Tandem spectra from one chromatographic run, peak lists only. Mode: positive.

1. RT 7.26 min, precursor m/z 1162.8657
1162.8743, 100%
610.5892, 11%
611.5909, 10%
784.5834, 8%
762.5994, 2%
782.0828, 2%
492.3425, 1%
781.5737, 1%
763.6077, 1%
800.5463, 1%
579.5335, 1%
764.6022, 1%
1027.7457, 1%
1131.3320, 1%
1071.8104, 1%
1132.8330, 1%
264.2677, 1%
59.0636, 1%
1131.8094, 1%
1070.7965, 1%
493.3523, 1%

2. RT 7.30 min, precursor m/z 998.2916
998.2900, 100%
371.1019, 17%
355.0703, 16%
429.0877, 14%
445.1197, 11%
963.2505, 10%
503.1068, 6%
281.0516, 5%
341.0190, 5%
519.1402, 2%
266.9999, 1%
299.0624, 1%
223.0641, 1%
359.0263, 1%
221.0853, 1%
741.2032, 1%
415.0350, 1%
947.2130, 1%
297.0800, 1%
762.6088, 1%
725.1501, 1%
593.1570, 1%
995.0788, 1%
207.0319, 1%

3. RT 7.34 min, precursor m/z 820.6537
762.6002, 100%
820.6520, 22%
184.0736, 12%
758.4995, 6%
760.5077, 5%

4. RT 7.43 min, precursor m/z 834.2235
834.2192, 100%
371.1037, 29%
355.0710, 24%
445.1226, 11%
429.0911, 10%
579.5329, 5%
281.0492, 5%
447.1007, 4%
774.4604, 4%
223.0653, 3%
341.0158, 3%
731.4346, 3%
266.9998, 2%
299.0628, 2%
784.6114, 2%
297.0818, 2%
341.0304, 2%
798.4636, 1%
774.4213, 1%
521.1085, 1%
185.1165, 1%
715.4653, 1%
761.0485, 1%
445.0881, 1%
563.4993, 1%
357.0498, 1%
519.1425, 1%
831.5609, 1%

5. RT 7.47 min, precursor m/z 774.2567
774.2535, 100%
371.1016, 43%
355.0705, 34%
445.1194, 25%
762.5950, 17%
763.6093, 14%
429.0849, 13%
341.0175, 9%
281.0510, 8%
297.0808, 6%
519.1399, 5%
184.0736, 4%
223.0604, 4%
579.5508, 3%
715.4536, 3%
266.9992, 3%
359.0344, 3%
764.6202, 2%
415.0346, 2%
726.4890, 2%
299.0555, 2%
492.3647, 2%
593.1557, 2%
268.9809, 2%
299.0706, 2%
383.3276, 2%
503.1150, 2%
764.5207, 2%

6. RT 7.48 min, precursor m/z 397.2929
285.1689, 100%
173.0414, 76%
256.9655, 64%
380.2174, 57%
149.0249, 49%
155.0321, 36%
303.1765, 31%
216.9484, 24%
150.0271, 23%
274.9727, 20%
269.1865, 17%
379.3044, 16%
337.0975, 15%
338.9724, 11%
277.0105, 10%
249.0795, 10%
101.0617, 7%
276.9341, 7%
59.0697, 6%
250.0779, 5%
57.0797, 5%
262.1529, 3%
261.1506, 3%

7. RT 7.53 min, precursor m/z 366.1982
279.0923, 100%
88.1127, 50%
366.1982, 18%
349.2602, 16%
201.0445, 13%
349.2923, 9%
331.2609, 7%
295.2348, 7%
349.2105, 6%
313.2366, 6%
277.2157, 3%
246.1088, 3%
149.0277, 2%

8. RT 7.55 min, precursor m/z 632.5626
632.5588, 100%
88.1113, 49%
403.2318, 17%
102.1290, 10%
283.2678, 10%
583.4708, 10%
250.1718, 10%
242.2832, 7%

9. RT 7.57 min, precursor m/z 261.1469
98.9768, 100%
158.9978, 33%
99.9793, 31%
160.0393, 27%
201.0263, 26%
141.0071, 26%
159.9992, 24%
140.0030, 24%
159.0336, 22%
220.0549, 17%
160.0554, 15%
244.1953, 9%
56.9675, 8%
54.9848, 8%
219.0588, 8%
116.9831, 7%
158.0085, 7%
178.0087, 7%
218.9790, 6%
201.0011, 6%
201.0912, 6%
201.1072, 6%
141.0394, 5%
177.0015, 5%
177.0378, 4%
140.9967, 4%
220.0157, 3%
142.0355, 3%

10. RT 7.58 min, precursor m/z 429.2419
429.2389, 100%
383.3307, 23%
369.1906, 5%
324.9466, 4%
59.0635, 3%
368.9123, 3%
103.1345, 2%
386.9726, 2%
351.1831, 2%
88.1113, 1%
309.0474, 1%
309.1317, 1%
89.1127, 1%

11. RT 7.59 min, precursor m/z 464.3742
464.3755, 100%
74.0984, 39%
447.1183, 25%
343.0219, 10%
207.0388, 9%
447.3491, 9%
149.0245, 8%
149.0470, 7%
88.1106, 6%
361.0275, 5%
223.0601, 4%
446.4688, 3%
431.0811, 3%
417.3056, 3%
102.1293, 3%
431.1001, 2%
73.0466, 1%
167.0303, 1%
165.0406, 1%
117.0809, 1%

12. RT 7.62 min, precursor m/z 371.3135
268.9757, 100%
371.3091, 51%
129.0563, 40%
59.0624, 38%
266.9803, 29%
184.9632, 20%
166.9496, 19%
251.0195, 19%
101.0615, 18%
354.3304, 17%
111.0404, 16%
268.2651, 15%
131.0808, 14%
355.0721, 6%
57.0705, 4%

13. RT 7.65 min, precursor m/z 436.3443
436.3391, 100%
149.0222, 60%
391.2859, 43%
419.3341, 25%
419.3052, 20%
391.3026, 14%
167.0324, 14%
279.1570, 12%
401.2583, 10%
88.1145, 5%
71.0870, 2%

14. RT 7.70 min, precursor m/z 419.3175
419.3195, 100%
149.0231, 93%
71.0884, 34%
402.3493, 31%
384.3201, 31%
293.1718, 28%
275.1675, 19%
298.9550, 19%
358.9626, 17%
85.1021, 14%
355.6612, 14%
296.9925, 12%
257.0097, 12%
127.1483, 11%
358.9976, 10%
359.0751, 10%
356.9707, 10%
316.9911, 6%
167.0308, 5%
57.0731, 4%
338.9664, 3%
299.0331, 3%
279.1610, 3%
236.9500, 3%
216.1451, 3%

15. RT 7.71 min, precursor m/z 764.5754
764.5747, 100%
579.5328, 26%
102.1285, 12%
184.0723, 3%
185.0762, 1%

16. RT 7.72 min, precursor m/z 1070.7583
663.4534, 100%
680.4813, 26%
1070.7590, 13%
607.3906, 9%
551.3309, 2%

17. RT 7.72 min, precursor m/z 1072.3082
1072.3083, 100%
371.1021, 13%
355.0727, 12%
429.0903, 8%
1037.2740, 8%
445.1208, 7%
664.4564, 5%
503.1073, 4%
1037.2418, 4%
281.0500, 3%
665.4615, 3%
663.4510, 3%
341.0191, 2%
1068.8766, 1%
681.4946, 1%
682.4915, 1%
519.1271, 1%
297.0811, 1%
266.9985, 1%
359.0250, 1%
221.0879, 1%
607.3912, 1%
519.1516, 1%
577.1353, 1%
295.1023, 1%
681.4764, 1%
608.4005, 1%
667.1597, 1%

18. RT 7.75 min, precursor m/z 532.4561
515.4130, 100%
329.2149, 36%
143.0161, 31%
115.0208, 4%
161.0260, 4%
347.2201, 3%
55.0202, 3%
89.0071, 2%

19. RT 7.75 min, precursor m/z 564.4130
547.3877, 100%
361.1883, 85%
547.4788, 23%
564.4085, 18%
192.9978, 18%
519.4744, 18%
491.4158, 15%
435.3416, 14%
120.9768, 11%
165.0542, 11%
221.1172, 9%
547.4523, 8%
305.1429, 6%
104.9994, 6%
183.0702, 5%
504.2284, 5%
289.1786, 4%
277.1812, 4%
174.9943, 4%
57.0728, 4%
399.9238, 3%
277.1649, 3%
273.2018, 3%
262.9825, 3%
173.0809, 3%
111.1177, 2%
73.0306, 2%
174.9842, 2%

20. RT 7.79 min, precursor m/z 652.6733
652.6697, 100%
88.1136, 21%
565.5494, 4%
565.5598, 3%
565.5799, 3%
635.4095, 3%
611.4250, 3%
261.1312, 3%
635.6006, 2%
471.3547, 1%
311.2971, 1%
261.1120, 1%
617.5109, 1%
297.2731, 1%

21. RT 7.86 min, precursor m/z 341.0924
341.0938, 100%
152.0613, 16%
247.0514, 6%
229.0457, 6%
251.0395, 4%
183.0843, 4%
98.9771, 3%
160.9892, 2%

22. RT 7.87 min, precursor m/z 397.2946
397.2978, 100%
150.0255, 17%
380.2157, 16%
155.0309, 16%
173.0415, 14%
285.1653, 13%
256.9696, 9%
149.0225, 9%
274.9715, 6%
379.3000, 6%
216.9519, 5%
303.1869, 5%
191.0479, 3%
216.9436, 3%
262.1540, 3%
294.9977, 2%
276.9486, 2%
88.1155, 2%
101.0583, 1%
276.9340, 1%
352.3511, 1%
295.0316, 1%
71.0848, 1%
234.9466, 1%
160.9874, 1%

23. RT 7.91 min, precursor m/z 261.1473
98.9757, 100%
201.0204, 63%
99.9810, 54%
159.9996, 42%
201.0623, 31%
159.0017, 28%
141.0394, 22%
141.0034, 20%
160.0441, 17%
158.0081, 17%
102.9680, 14%
158.9881, 13%
159.0343, 13%
160.0336, 9%
56.9655, 8%
63.9392, 5%
200.0573, 5%
89.0715, 3%

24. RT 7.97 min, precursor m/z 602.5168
602.5227, 100%
88.1131, 52%
203.0722, 3%
212.1167, 3%
348.3650, 2%
525.4764, 2%
427.3176, 2%
383.3105, 1%
259.1299, 1%

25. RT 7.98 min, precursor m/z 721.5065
721.4984, 100%
580.5418, 37%
579.5357, 5%
59.0623, 2%
451.2289, 2%
314.1532, 1%

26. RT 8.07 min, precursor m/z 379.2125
214.9533, 100%
149.0231, 35%
256.9653, 25%
258.9635, 22%
232.9651, 21%
275.0124, 17%
276.9695, 16%
379.2079, 16%
172.9415, 14%
318.9965, 13%
258.9447, 11%
257.0003, 9%
274.9713, 8%
196.9444, 6%
261.1452, 5%
319.1484, 5%
318.9665, 5%
260.9722, 5%
198.9618, 4%
362.3140, 4%
257.9632, 3%
318.9290, 3%
101.0604, 2%
214.9830, 2%
154.9328, 2%
344.2306, 2%
337.0256, 2%

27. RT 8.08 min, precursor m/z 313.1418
91.0547, 100%
149.0209, 98%
313.1465, 42%
205.0916, 27%
239.0789, 17%
296.2226, 12%
228.9155, 8%
121.0297, 8%
205.0811, 8%
277.2166, 3%

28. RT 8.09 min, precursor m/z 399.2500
399.2471, 100%
299.1594, 41%
338.9690, 30%
381.3196, 22%
256.9690, 11%
199.0763, 7%
173.0912, 7%
339.2251, 6%
269.1945, 6%
199.1071, 5%
180.9793, 3%
59.0654, 3%
213.1273, 3%
143.0208, 2%
129.0510, 2%
97.0990, 2%
363.3081, 2%
57.0718, 1%

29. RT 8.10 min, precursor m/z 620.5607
230.2473, 100%
88.1120, 71%
525.2256, 44%
555.2549, 23%
579.3252, 21%
585.3244, 12%
533.3545, 11%
439.3217, 10%
603.3998, 9%
284.9817, 8%
585.2961, 6%
228.2689, 6%
59.0615, 5%
90.0953, 5%

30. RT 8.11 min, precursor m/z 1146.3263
1146.3252, 100%
371.1004, 14%
429.0888, 13%
355.0715, 10%
1111.2913, 10%
503.1038, 8%
445.1219, 7%
281.0477, 3%
341.0206, 3%
519.1339, 2%
389.1003, 2%
1111.2563, 2%
1111.3524, 1%
415.0247, 1%

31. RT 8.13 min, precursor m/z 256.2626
256.2639, 100%
163.0754, 82%
239.1365, 62%
105.0342, 29%
154.9781, 14%
59.0520, 6%
113.9516, 5%
89.0625, 5%
239.2039, 4%
133.0849, 4%
239.1729, 4%
117.0908, 4%
177.1108, 3%
221.1936, 3%
77.0392, 3%
116.1079, 3%
131.9624, 3%
221.1511, 2%
172.9865, 2%
119.0841, 2%
88.0769, 2%
193.1565, 2%
203.1407, 2%
203.1789, 2%
221.1213, 2%
81.0699, 2%

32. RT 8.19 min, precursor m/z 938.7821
391.2837, 100%
548.5033, 56%
475.4131, 38%
938.7781, 22%
419.3519, 21%
149.0227, 14%
279.1587, 7%
531.4775, 7%
167.0326, 5%
261.1475, 4%
408.3088, 4%
167.0700, 2%
149.0590, 2%

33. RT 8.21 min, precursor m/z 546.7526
529.3745, 100%
413.2883, 49%
276.1718, 48%
133.0793, 39%
261.1468, 16%
424.8336, 10%

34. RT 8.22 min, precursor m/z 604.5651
604.5641, 100%
74.0978, 31%
88.1125, 5%
214.2550, 4%
74.0631, 2%

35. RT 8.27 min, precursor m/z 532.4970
515.4130, 100%
329.2142, 39%
143.0161, 34%
476.4203, 9%
420.3539, 6%
149.0594, 4%
115.0213, 3%
55.0205, 3%
161.0266, 3%
347.2260, 3%
89.0071, 3%
107.0501, 2%
419.3546, 2%

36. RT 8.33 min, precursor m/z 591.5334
591.5379, 100%
59.0629, 16%
200.2375, 4%
201.2391, 4%
60.0649, 2%
574.3978, 2%
531.2059, 2%
60.0834, 1%
475.4179, 1%
471.1867, 1%
533.3523, 1%
574.3758, 1%
149.0642, 1%

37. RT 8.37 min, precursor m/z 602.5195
602.5162, 100%
88.1128, 75%
483.3690, 10%
74.0977, 5%
414.2692, 4%
567.4634, 3%
441.3216, 2%
212.1227, 2%
585.2350, 2%
525.2274, 2%
498.2252, 2%
469.3408, 2%

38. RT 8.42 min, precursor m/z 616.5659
616.5681, 100%
88.1133, 73%
581.5410, 53%
328.3013, 18%
329.2889, 11%
102.1296, 7%
327.2837, 6%
88.0769, 5%
599.4181, 5%
599.5380, 5%
342.3026, 4%
343.3138, 2%

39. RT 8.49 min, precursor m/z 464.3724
464.3708, 100%
74.0976, 65%
447.3497, 31%
149.0466, 17%
343.0131, 14%
447.1165, 14%
431.0998, 12%
429.3755, 12%
362.0639, 11%
88.1158, 7%
429.0942, 6%
149.0147, 2%

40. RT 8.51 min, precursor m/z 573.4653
573.4706, 100%
59.0629, 26%
182.1872, 8%
453.1798, 5%
413.2700, 4%
365.0092, 3%
556.4250, 3%
538.4960, 3%
451.8752, 3%

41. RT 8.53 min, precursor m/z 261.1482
98.9749, 100%
99.9794, 40%
159.9998, 24%
158.9964, 22%
141.0060, 21%
159.0327, 21%
140.0008, 15%
141.0363, 13%
159.0561, 11%
200.0615, 11%
226.1884, 9%
157.0128, 8%
201.0038, 7%
200.0225, 7%
178.0437, 6%
177.0047, 6%
140.9792, 6%
220.0944, 6%
201.0258, 5%
71.9535, 5%
101.0081, 5%
160.0392, 4%
116.9868, 4%
200.9168, 4%
101.9366, 4%
159.9793, 4%
138.9696, 3%
244.1178, 3%

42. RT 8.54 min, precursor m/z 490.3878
490.3863, 100%
100.1131, 39%
371.2369, 22%
455.3397, 9%
429.9899, 5%
83.0857, 4%
323.8977, 4%
149.0276, 4%
393.3313, 3%
410.3414, 2%
55.0580, 2%

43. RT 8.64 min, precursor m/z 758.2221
758.2214, 100%
281.0503, 13%
503.1063, 13%
429.0893, 8%
341.0171, 6%
355.0711, 6%
415.0383, 5%
299.0628, 3%
221.0843, 3%
359.0293, 2%
326.9651, 1%
147.0645, 1%
225.0426, 1%
207.0323, 1%
295.1007, 1%
149.0441, 1%
267.0042, 1%
755.7992, 1%

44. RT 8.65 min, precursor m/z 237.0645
98.9761, 100%
158.9963, 47%
195.0359, 40%
116.9677, 26%
159.0329, 25%
219.0537, 12%
177.0090, 11%
116.9841, 9%
177.0420, 8%
88.1136, 5%
219.0189, 4%
219.0869, 3%
54.9887, 3%
114.9535, 3%
219.0719, 2%
134.9789, 2%

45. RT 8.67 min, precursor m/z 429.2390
429.2427, 100%
369.1937, 23%
383.3334, 22%
309.1812, 8%
411.2898, 5%
309.1638, 3%
164.9525, 3%
290.8963, 3%
405.9376, 2%
387.2140, 2%
326.9595, 2%
327.1560, 2%
308.9615, 2%
238.9806, 2%
102.1259, 2%
81.0678, 2%
165.0858, 1%

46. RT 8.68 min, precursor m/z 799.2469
391.2836, 100%
392.2885, 85%
799.2466, 85%
149.0231, 36%
167.0370, 15%
280.1602, 14%
59.0618, 11%
150.0267, 9%
279.1613, 8%
737.4487, 4%
113.1312, 4%
261.1523, 4%
71.0883, 3%
408.3184, 3%
168.0348, 3%
280.1721, 3%
114.1352, 2%
279.1826, 2%

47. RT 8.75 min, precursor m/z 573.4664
573.4685, 100%
59.0629, 32%
453.1890, 17%
182.1900, 13%
183.1936, 6%
513.1124, 5%
485.2944, 4%
165.1638, 1%

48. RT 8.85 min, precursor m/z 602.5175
602.5163, 100%
88.1132, 58%
585.5107, 3%
212.1198, 3%
455.3409, 3%
585.5604, 2%
567.5275, 2%
427.3033, 2%
483.3668, 2%
102.1271, 2%
537.2687, 2%
483.3805, 1%
369.3555, 1%
561.4120, 1%
88.0772, 1%

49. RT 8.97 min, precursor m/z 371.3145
268.9776, 100%
371.3149, 53%
166.9521, 24%
354.3771, 16%
59.0624, 14%
129.0549, 13%
268.2619, 12%
184.9622, 11%
241.1770, 8%
164.9561, 8%
194.9565, 7%
354.3376, 7%
353.1961, 7%
182.9695, 6%
332.2046, 5%
312.3192, 5%
310.1809, 5%
111.0427, 5%
166.9683, 5%
147.0596, 4%
354.1237, 4%
266.9898, 4%
101.0604, 4%
157.0986, 3%
353.1881, 3%
327.0004, 3%

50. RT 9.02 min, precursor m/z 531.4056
531.4080, 100%
273.1863, 9%
345.2191, 4%
105.0005, 4%
496.4394, 3%
513.4047, 3%
411.0440, 2%
369.1405, 2%
357.0857, 2%
489.2672, 2%
447.1725, 1%
246.9312, 1%
364.9975, 1%
427.0992, 1%
417.0435, 1%
374.9347, 1%
370.3520, 1%
351.1335, 1%
85.1027, 1%
59.0631, 1%
57.0699, 1%
141.1185, 1%

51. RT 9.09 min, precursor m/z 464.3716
464.3735, 100%
74.0980, 95%
447.1203, 31%
447.3485, 30%
88.1127, 20%
341.0189, 15%
167.0385, 14%
431.0849, 12%
343.0223, 12%
149.0239, 12%
149.0452, 12%
429.1002, 9%
447.3906, 7%
429.0800, 6%
102.1259, 5%
387.3208, 5%
361.0119, 4%
326.9843, 4%
223.0702, 4%
223.0556, 3%
214.9497, 3%
165.0367, 3%
141.1643, 3%
117.0749, 3%
71.0879, 2%

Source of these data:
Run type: standard
Material: lipid standards
Method: reversed phase LC-QTOF
Study: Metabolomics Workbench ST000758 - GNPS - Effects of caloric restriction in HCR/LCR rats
